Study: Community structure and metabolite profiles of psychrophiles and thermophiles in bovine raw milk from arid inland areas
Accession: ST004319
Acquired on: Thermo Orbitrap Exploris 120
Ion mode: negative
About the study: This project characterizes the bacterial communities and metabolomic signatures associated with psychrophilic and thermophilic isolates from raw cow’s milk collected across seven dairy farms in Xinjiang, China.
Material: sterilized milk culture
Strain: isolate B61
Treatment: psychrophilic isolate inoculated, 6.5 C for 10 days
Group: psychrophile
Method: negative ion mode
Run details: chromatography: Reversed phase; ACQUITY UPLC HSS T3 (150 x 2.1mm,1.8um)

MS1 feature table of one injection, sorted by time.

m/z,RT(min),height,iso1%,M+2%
733.3624,6.68,5.2e4,-,-
718.1575,6.68,4.6e4,-,-
116.0719,6.68,1.1e5,-,-
562.4158,6.68,9.5e4,-,-
341.2698,6.68,6.3e4,-,-
767.1140,6.68,5.9e4,-,-
911.7006,6.68,5.4e4,-,-
404.3104,6.69,1.2e5,-,-
377.2977,6.69,1.2e5,-,-
544.4058,6.69,4.9e4,-,-
539.0759,6.69,5.3e4,-,-
921.1873,6.69,1.4e5,-,-
471.3485,6.69,1.3e5,42,-
953.6957,6.69,1.0e5,-,-
901.0798,6.69,7.5e4,-,-
381.3375,6.69,5.5e4,-,-
953.1938,6.70,1.9e5,-,-
700.1697,6.70,7.1e4,-,-
969.2043,6.70,6.4e4,-,-
965.0891,6.70,6.1e4,-,-
423.2181,6.71,9.2e4,-,-
588.3285,6.71,7.9e4,-,-
622.1925,6.71,6.6e4,-,-
764.5264,6.71,6.3e4,-,-
682.6352,6.71,6.1e4,-,-
410.2470,6.71,5.9e4,-,-
701.5349,6.71,1.1e5,-,-
576.1863,6.71,8.4e4,-,-
150.0094,6.72,1.3e5,-,-
577.2880,6.72,9.3e4,-,-
179.0563,6.72,6.2e4,-,-
211.0466,6.72,1.4e5,-,-
875.6736,6.72,7.8e4,-,-
884.5432,6.72,6.9e4,-,-
565.2308,6.73,2.0e5,-,-
473.2430,6.73,7.0e4,-,-
776.3652,6.73,6.7e4,-,-
716.1598,6.73,1.5e5,-,-
816.5743,6.73,6.9e4,-,-
393.2789,6.73,6.6e4,-,-
714.1308,6.74,1.0e5,-,-
797.5901,6.74,9.8e4,-,-
930.7035,6.74,8.8e4,-,-
621.2738,6.74,8.1e4,-,-
613.3912,6.74,7.2e4,-,-
604.4287,6.74,2.1e5,-,-
562.4158,6.74,1.8e5,-,-
588.1269,6.74,1.2e5,-,-
508.2828,6.74,1.0e5,-,-
657.1933,6.74,1.0e5,-,-
565.3610,6.74,9.5e4,-,-
848.6509,6.75,1.5e5,-,-
828.5769,6.75,1.4e5,-,-
492.3244,6.75,1.4e5,-,-
855.6612,6.75,1.3e5,-,-
921.6924,6.75,1.2e5,-,-
651.4065,6.75,1.2e5,-,-
323.1721,6.75,1.2e5,-,-
507.3180,6.75,1.1e5,-,-
349.2417,6.75,1.1e5,-,-
426.2010,6.75,9.4e4,-,-
733.3623,6.75,9.2e4,-,-
600.5219,6.75,1.1e5,-,-
524.3339,6.75,9.6e4,-,-
794.5494,6.75,8.3e4,-,-
889.6841,6.76,1.2e5,-,-
408.2186,6.76,1.2e5,-,-
719.6171,6.76,1.1e5,-,-
405.0899,6.76,1.0e5,-,-
323.1541,6.76,1.0e5,-,-
649.0906,6.76,2.0e5,42,-
397.3691,6.76,1.9e5,-,-
700.4152,6.76,1.7e5,-,-
489.3055,6.76,1.4e5,-,-
520.1783,6.76,1.1e5,-,-
516.2194,6.76,9.6e4,-,-
744.5551,6.76,9.6e4,-,-
499.4167,6.76,7.6e4,-,-
847.6473,6.77,1.9e5,-,-
715.5131,6.77,1.6e5,-,-
849.5981,6.77,1.5e5,-,-
533.2287,6.77,1.4e5,-,-
861.6970,6.77,1.3e5,-,-
112.9859,6.77,1.2e5,-,-
814.5619,6.77,1.2e5,-,-
941.7367,6.77,1.2e5,-,-
686.4775,6.77,1.2e5,-,-
631.3048,6.77,1.2e5,-,-
353.3065,6.77,1.1e5,-,-
256.2367,6.77,1.1e5,-,-
717.5280,6.77,1.1e5,-,-
686.4263,6.77,9.7e4,-,-
778.3930,6.77,9.3e4,-,-
446.2245,6.77,1.7e5,-,-
762.6036,6.77,1.5e5,-,-
740.5240,6.77,1.0e5,-,-
297.0476,6.77,9.2e4,-,-
601.5254,6.77,7.9e4,-,-
985.2008,6.78,1.7e5,-,-
632.1714,6.78,1.2e5,-,-
887.5636,6.78,1.2e5,-,-
323.0218,6.78,1.0e5,-,-
447.0651,6.78,9.7e4,-,-
410.2473,6.78,9.1e4,-,-
593.3368,6.78,1.7e5,-,-
547.3298,6.78,1.6e5,-,-
449.1352,6.78,1.2e5,-,-
682.5126,6.78,1.2e5,-,-
544.2809,6.78,1.1e5,-,-
861.6426,6.78,1.1e5,-,-
372.1595,6.78,9.0e4,-,-
703.5278,6.78,8.7e4,-,-
130.0876,6.79,1.6e5,-,-
807.5923,6.79,1.2e5,-,-
816.5730,6.80,1.4e5,-,-
272.9713,6.80,9.7e4,-,-
462.2326,6.80,1.7e5,-,-
439.2164,6.80,1.6e5,-,-
487.4014,6.80,1.4e5,-,-
891.1743,6.80,1.1e5,-,-
835.5362,6.80,9.7e4,-,-
604.4287,6.81,1.9e5,-,-
615.3253,6.81,1.8e5,55,-
823.5834,6.81,1.7e5,-,-
821.5619,6.81,1.6e5,-,-
554.4804,6.81,1.4e5,-,-
533.1397,6.81,1.3e5,-,-
695.2579,6.81,1.2e5,-,-
827.1610,6.81,1.2e5,-,-
849.6511,6.81,1.1e5,-,-
368.9770,6.81,1.0e5,-,-
742.6213,6.81,1.0e5,-,-
494.3619,6.81,2.0e5,-,-
820.5654,6.81,1.8e5,-,-
803.5653,6.81,1.8e5,-,-
531.4276,6.81,1.6e5,-,-
509.3316,6.81,1.5e5,-,-
865.5914,6.81,1.1e5,-,-
776.5489,6.81,1.1e5,-,-
874.6675,6.81,1.1e5,-,-
842.5909,6.81,1.0e5,-,-
213.9641,6.81,8.6e4,-,-
854.5929,6.81,2.0e5,-,-
728.5268,6.81,2.0e5,-,-
664.3063,6.81,1.0e5,-,-
763.4025,6.81,9.6e4,-,-
539.2452,6.82,1.9e5,-,-
451.3260,6.82,1.8e5,-,-
798.5727,6.82,1.8e5,-,-
738.5089,6.82,1.5e5,-,-
651.2723,6.82,1.4e5,-,-
641.2013,6.82,1.1e5,-,-
592.4678,6.82,1.1e5,-,-
845.1063,6.82,1.1e5,-,-
716.5984,6.82,1.1e5,-,-
516.2199,6.82,9.3e4,-,-
658.4743,6.82,1.3e5,-,-
116.9234,6.82,1.1e5,-,-
730.5780,6.82,1.1e5,-,-
943.5699,6.82,8.8e4,-,-
688.4935,6.83,1.4e5,-,-
824.5791,6.83,1.3e5,-,-
576.1868,6.83,1.1e5,-,-
169.0145,6.83,9.6e4,-,-
741.5456,6.83,2.1e5,-,-
675.3943,6.83,1.3e5,-,-
812.3412,6.83,1.3e5,-,-
172.9581,6.83,1.3e5,-,-
600.5219,6.83,1.1e5,-,-
683.5077,6.83,1.1e5,-,-
639.1231,6.83,1.0e5,-,-
588.3297,6.83,1.0e5,-,-
527.3171,6.83,8.6e4,-,-
419.0513,6.83,8.6e4,-,-
339.1399,6.84,1.8e5,-,-
835.6202,6.84,1.4e5,-,-
277.1665,6.84,1.4e5,-,-
691.4582,6.84,1.1e5,-,-
395.2282,6.84,1.1e5,-,-
582.3809,6.84,1.5e5,-,-
884.6035,6.84,1.2e5,-,-
750.5361,6.84,1.1e5,-,-
763.1482,6.84,8.3e4,-,-
533.3162,6.85,1.2e5,-,-
903.5910,6.85,1.2e5,-,-
616.5436,6.85,1.2e5,-,-
704.5272,6.85,1.1e5,-,-
519.3526,6.85,9.0e4,-,-
569.3087,6.85,7.5e4,-,-
674.3977,6.85,1.5e5,-,-
387.2757,6.85,1.4e5,-,-
112.9859,6.85,1.2e5,-,-
856.6082,6.85,1.2e5,-,-
986.7576,6.85,1.2e5,-,-
368.9771,6.85,1.2e5,-,-
137.8921,6.85,1.1e5,-,-
861.6441,6.85,9.1e4,-,-
613.3909,6.86,1.7e5,-,-
710.4705,6.86,1.4e5,-,-
634.4740,6.86,1.3e5,-,-
